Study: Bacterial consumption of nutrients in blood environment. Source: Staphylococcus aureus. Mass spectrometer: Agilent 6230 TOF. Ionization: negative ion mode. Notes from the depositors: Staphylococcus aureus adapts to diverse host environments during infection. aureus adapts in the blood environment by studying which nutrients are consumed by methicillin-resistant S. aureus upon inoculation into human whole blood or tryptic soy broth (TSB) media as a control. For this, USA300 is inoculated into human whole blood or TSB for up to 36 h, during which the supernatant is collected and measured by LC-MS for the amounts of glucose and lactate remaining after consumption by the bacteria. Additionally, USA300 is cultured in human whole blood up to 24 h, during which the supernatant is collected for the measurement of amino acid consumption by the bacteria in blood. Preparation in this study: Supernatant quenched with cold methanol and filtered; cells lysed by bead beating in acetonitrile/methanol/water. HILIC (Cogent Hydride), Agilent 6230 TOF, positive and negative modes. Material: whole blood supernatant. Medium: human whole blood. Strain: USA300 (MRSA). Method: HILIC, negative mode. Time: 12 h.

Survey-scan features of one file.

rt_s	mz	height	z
42	452.059	1.2e5	1
42	271.983	8.8e4	-
42	307.049	6.7e4	1
42	887.491	3.8e4	1
43	203.000	5.6e5	1
43	504.172	5.0e5	1
43	362.966	1.4e5	1
43	244.906	1.3e5	1
43	204.984	1.2e5	1
43	520.166	8.1e4	1
43	222.940	5.9e4	-
43	215.003	4.7e4	-
43	498.928	3.6e4	-
44	187.005	1.7e7	1
44	172.990	1.5e6	1
44	1108.009	4.8e5	1
44	245.047	2.2e5	1
44	397.002	2.2e5	1
44	392.046	1.6e5	1
44	199.005	1.4e5	1
44	220.942	9.1e4	-
44	213.013	6.9e4	-
44	265.146	5.9e4	1
44	412.979	4.5e4	1
44	273.007	4.4e4	-
44	315.125	4.3e4	1
44	1093.992	3.9e4	1
44	382.987	3.6e4	-
45	212.001	4.5e5	-
45	375.020	2.5e5	1
45	230.012	1.5e5	-
45	490.156	1.3e5	1
45	512.267	1.2e5	1
45	647.340	8.9e4	1
45	369.171	7.9e4	1
45	400.016	7.3e4	-
45	367.157	6.6e4	1
45	266.962	6.2e4	-
45	472.998	6.0e4	-
45	498.097	5.8e4	1
45	421.999	5.5e4	1
45	107.049	5.1e4	-
45	455.245	4.3e4	1
45	529.167	3.5e4	1
45	427.214	3.5e4	-
45	378.031	3.3e4	1
46	510.252	4.9e4	1
46	498.006	4.0e4	-
47	178.842	1.4e5	1
47	496.009	3.6e4	1
48	341.033	3.6e4	-
49	285.706	3.6e4	-
50	290.912	4.7e4	-
51	80.916	1.0e6	-
51	78.918	9.7e5	-
51	124.923	2.7e5	-
51	126.921	2.6e5	-
51	398.081	2.1e5	1
51	396.083	1.9e5	-
51	473.281	7.2e4	1
51	153.017	5.0e4	-
51	288.914	4.7e4	-
52	254.879	1.3e5	-
52	485.281	1.3e5	1
52	222.764	5.9e4	-
52	224.761	4.8e4	-
52	182.823	3.6e4	-
53	289.993	1.6e5	1
53	999.920	1.3e5	1
53	256.876	1.1e5	-
53	287.995	8.7e4	-
53	539.252	8.5e4	1
53	254.980	7.4e4	-
53	260.053	3.8e4	-
53	252.884	3.6e4	-
54	178.898	2.4e5	-
54	176.900	2.1e5	-
54	241.756	8.8e4	-
54	495.303	5.6e4	1
54	239.759	4.9e4	-
54	210.956	3.5e4	-
55	982.989	1.5e5	1
55	159.970	9.7e4	-
56	161.984	2.7e5	1
57	675.412	4.3e5	1
57	619.352	2.8e5	1
57	673.400	2.7e5	1
57	527.266	1.6e5	1
57	529.276	1.4e5	1
57	655.388	1.3e5	1
57	573.447	1.3e5	-
57	657.398	1.1e5	1
57	601.340	1.0e5	1
57	525.257	1.0e5	1
57	573.308	1.0e5	1
57	599.325	1.0e5	1
57	671.387	9.8e4	1
57	531.287	8.0e4	-
57	647.385	8.0e4	-
57	649.393	7.6e4	1
57	603.348	7.0e4	1
57	589.443	6.2e4	1
57	423.327	5.9e4	-
57	495.395	5.5e4	-
57	206.787	4.7e4	-
57	627.355	4.1e4	-
57	645.373	4.1e4	-
57	581.316	3.5e4	-
57	627.428	3.4e4	-
57	204.790	3.3e4	-
58	595.491	6.1e5	1
58	593.475	5.3e5	1
58	539.429	3.9e5	1
58	302.011	3.7e5	1
58	537.412	3.0e5	1
58	591.458	1.9e5	1
58	547.293	1.9e5	1
58	465.355	1.8e5	1
58	545.280	1.8e5	1
58	575.451	1.7e5	-
58	463.341	1.7e5	1
58	485.319	1.6e5	-
58	503.341	1.5e5	1
58	617.339	1.5e5	1
58	447.342	1.5e5	-
58	501.332	1.4e5	1
58	467.368	1.3e5	1
58	473.296	1.3e5	-
58	577.478	1.2e5	1
58	543.273	1.2e5	1
58	445.328	1.1e5	1
58	499.321	1.1e5	1
58	563.290	1.1e5	1
58	631.451	1.1e5	-
58	549.300	1.1e5	-
58	529.356	1.0e5	1
58	535.394	9.7e4	-
58	591.322	9.5e4	1
58	401.239	9.3e4	-
58	575.320	9.3e4	-
58	531.371	8.9e4	-
58	565.298	8.3e4	-
58	427.258	8.3e4	-
58	475.327	7.6e4	-
58	637.382	7.0e4	1
58	565.435	6.9e4	1
58	391.280	6.9e4	-
58	549.445	6.9e4	1
58	659.410	6.6e4	1
58	589.309	6.4e4	1
58	471.206	6.2e4	-
58	477.340	6.0e4	-
58	399.218	5.8e4	-
58	615.328	5.7e4	1
58	568.459	5.5e4	-
58	569.471	5.5e4	-
58	547.424	5.4e4	-
58	555.292	5.3e4	-
58	615.452	4.9e4	-
58	563.422	4.8e4	-
58	445.190	4.7e4	-
58	551.458	4.5e4	-
58	512.389	4.5e4	-
58	545.411	4.5e4	-
58	651.412	4.4e4	-
58	617.461	4.2e4	-
58	587.430	4.1e4	-
58	603.425	4.0e4	-
58	635.380	3.9e4	-
58	425.240	3.8e4	-
58	585.420	3.8e4	-
58	561.409	3.7e4	-
58	238.885	3.7e4	-
58	212.926	3.6e4	-
58	557.297	3.6e4	-
59	173.007	1.1e7	1
59	129.018	8.1e5	1
59	277.143	5.3e5	-
59	355.203	4.7e5	-
59	85.029	4.1e5	1
59	115.001	2.0e5	-
59	399.153	1.6e5	-
59	401.153	1.4e5	-
59	307.201	1.4e5	-
59	111.007	1.2e5	-
59	379.200	9.0e4	-
59	335.231	8.9e4	-
59	155.009	4.4e4	-
59	425.160	4.0e4	-
59	194.933	3.7e4	-
59	246.043	3.7e4	-
59	327.189	3.6e4	-
59	523.426	3.5e4	-
60	373.101	5.8e5	1
60	293.174	2.9e5	1
60	253.142	1.2e5	-
60	267.127	7.3e4	-
60	160.840	6.3e4	-
60	162.837	6.0e4	-
61	329.151	2.1e6	1
61	275.035	2.3e5	-
61	218.965	1.6e5	-
61	269.138	1.3e5	-
61	193.085	9.2e4	-
61	276.035	7.5e4	-
61	303.137	6.2e4	-
61	174.838	6.1e4	-
61	583.259	3.5e4	-
62	183.041	1.1e5	-
62	163.039	1.0e5	-
62	410.219	7.4e4	-
62	178.815	6.5e4	-
62	204.987	6.3e4	-
62	237.984	5.6e4	-
62	176.825	4.0e4	-
62	180.813	3.5e4	-
63	157.048	1.6e5	-
63	562.258	1.2e5	-
63	365.207	9.7e4	-
63	258.096	8.6e4	-
63	115.036	8.5e4	-
63	171.063	7.7e4	-
63	579.318	5.0e4	-
63	199.007	5.0e4	-
63	280.058	4.5e4	-
63	343.148	4.4e4	-
63	159.100	3.7e4	-
64	165.053	1.0e6	1
64	201.031	8.5e5	-
64	217.026	1.8e5	-
64	263.037	1.4e5	-
64	219.016	7.5e4	-
64	202.088	5.2e4	-
64	457.233	4.9e4	-
64	361.027	4.5e4	-
64	244.907	3.8e4	-
64	258.019	3.6e4	-
64	246.904	3.5e4	-
65	187.005	4.4e6	-
65	315.119	7.8e5	1
65	131.070	7.8e5	1
65	167.047	7.4e5	-
65	175.058	5.7e5	-
65	503.133	3.7e5	-
65	181.049	2.9e5	1
65	145.014	2.3e5	1
65	216.051	1.1e5	-
65	219.020	8.1e4	-
65	433.234	8.0e4	-
65	184.943	5.7e4	-
65	271.080	3.8e4	-
66	103.003	8.9e5	-
66	140.995	7.9e5	1
66	117.053	5.7e5	1
66	105.018	5.2e5	1
66	87.008	5.0e5	1
66	117.018	3.9e5	1
66	153.030	3.8e5	-
66	59.014	1.8e5	-
66	149.026	1.1e5	-
67	379.033	6.1e5	-
67	1108.009	1.2e5	1
67	205.032	1.0e5	-
67	535.160	4.6e4	-
68	191.018	1.0e7	1
68	161.044	4.1e5	1
68	405.029	1.8e5	-
68	320.062	7.0e4	-
68	448.305	6.2e4	-
68	221.029	4.2e4	-
69	147.029	9.2e5	1
69	149.009	3.5e5	-
69	241.010	2.7e5	-
69	133.010	2.0e5	-
69	416.131	1.6e5	-
69	347.145	1.3e5	-
69	243.009	1.0e5	-
69	226.031	9.9e4	-
69	194.055	5.2e4	-
69	180.991	4.8e4	-
69	208.072	4.2e4	-
69	484.281	4.1e4	-
69	158.077	3.4e4	-
70	80.974	9.3e6	1
70	124.999	3.3e6	1
70	89.023	3.1e6	1
70	197.806	1.5e6	-
70	955.972	1.4e6	1
70	195.809	1.1e6	-
70	199.803	7.5e5	-
70	200.096	2.8e5	-
70	132.867	2.4e5	-
70	202.092	1.9e5	-
70	201.800	1.7e5	-
70	92.927	9.5e4	-
70	160.840	9.0e4	-
70	162.837	8.6e4	-
70	94.924	6.7e4	-
70	193.814	6.6e4	-
70	70.945	6.0e4	-
70	241.756	4.2e4	-
70	72.942	4.1e4	-
70	96.968	3.9e4	-
70	198.806	3.7e4	-
71	175.026	8.0e5	1
71	211.000	3.5e5	-
71	133.048	2.2e5	1
71	228.988	1.2e5	-
71	188.049	1.1e5	-
71	323.063	4.3e4	-
71	299.080	4.3e4	-
71	195.037	4.2e4	-
72	187.036	6.6e5	-
72	174.038	1.9e5	-
72	183.041	1.6e5	-
72	186.043	1.6e5	-
72	331.043	1.0e5	-
72	401.074	5.5e4	-
72	161.985	4.5e4	-
73	119.034	4.4e5	1
73	254.077	2.1e5	1
73	155.010	2.1e5	1
73	218.099	4.9e4	1
73	353.075	4.1e4	-
73	234.991	3.5e4	-
73	130.048	3.4e4	-
74	256.950	1.3e5	-
74	254.952	1.3e5	-
75	177.038	2.2e5	1
75	144.922	1.7e5	1
75	311.071	5.4e4	-
75	298.029	4.9e4	-
75	300.028	4.8e4	-
75	223.045	4.2e4	-
76	216.953	4.0e4	-
78	311.167	6.6e5	1
78	325.182	5.4e5	1
78	297.151	2.4e5	1
78	339.198	2.0e5	1
78	593.475	9.9e4	1
78	595.491	9.4e4	1
78	539.428	8.1e4	1
78	537.412	5.7e4	1
78	503.345	3.7e4	-
78	591.459	3.5e4	1
79	355.202	6.3e4	-
79	199.968	4.8e4	-
80	443.177	4.7e4	1
81	136.889	2.2e5	1
81	329.150	1.9e5	1
81	390.178	8.5e4	-
81	135.893	6.8e4	-
82	61.988	3.6e6	-
82	135.028	8.5e5	1
82	190.016	1.8e5	-
82	311.078	6.8e4	1
82	271.066	6.2e4	-
82	209.958	6.1e4	-
82	207.960	6.1e4	-
82	422.112	5.6e4	-
82	420.115	5.2e4	-
82	495.303	5.0e4	1
82	185.994	4.4e4	-
82	132.029	3.7e4	-
82	209.807	3.6e4	-
83	128.034	1.6e6	-
83	164.010	1.5e6	-
83	197.806	8.2e5	1
83	195.809	6.3e5	-
83	166.008	5.3e5	-
83	257.076	5.1e5	1
83	376.163	4.1e5	-
83	149.041	2.2e5	1
83	200.096	2.1e5	-
83	378.160	1.5e5	-
83	370.159	1.4e5	1
83	153.867	1.1e5	1
83	362.147	1.0e5	-
83	279.043	9.8e4	-
83	201.800	9.2e4	-
83	146.044	9.1e4	-
83	185.023	7.6e4	-
83	319.060	6.6e4	-
83	303.056	6.1e4	-
83	160.059	5.7e4	-
83	182.024	5.7e4	-
83	242.028	5.3e4	-
83	388.118	4.8e4	-
83	296.065	4.8e4	-
83	364.141	4.6e4	-
83	70.946	4.5e4	-
83	358.047	4.5e4	-
83	499.204	4.2e4	-
83	363.142	4.0e4	-
83	193.814	3.8e4	-
83	264.076	3.8e4	-
83	196.038	3.8e4	-
83	285.079	3.3e4	-
83	275.086	3.3e4	-
84	173.008	1.2e6	-
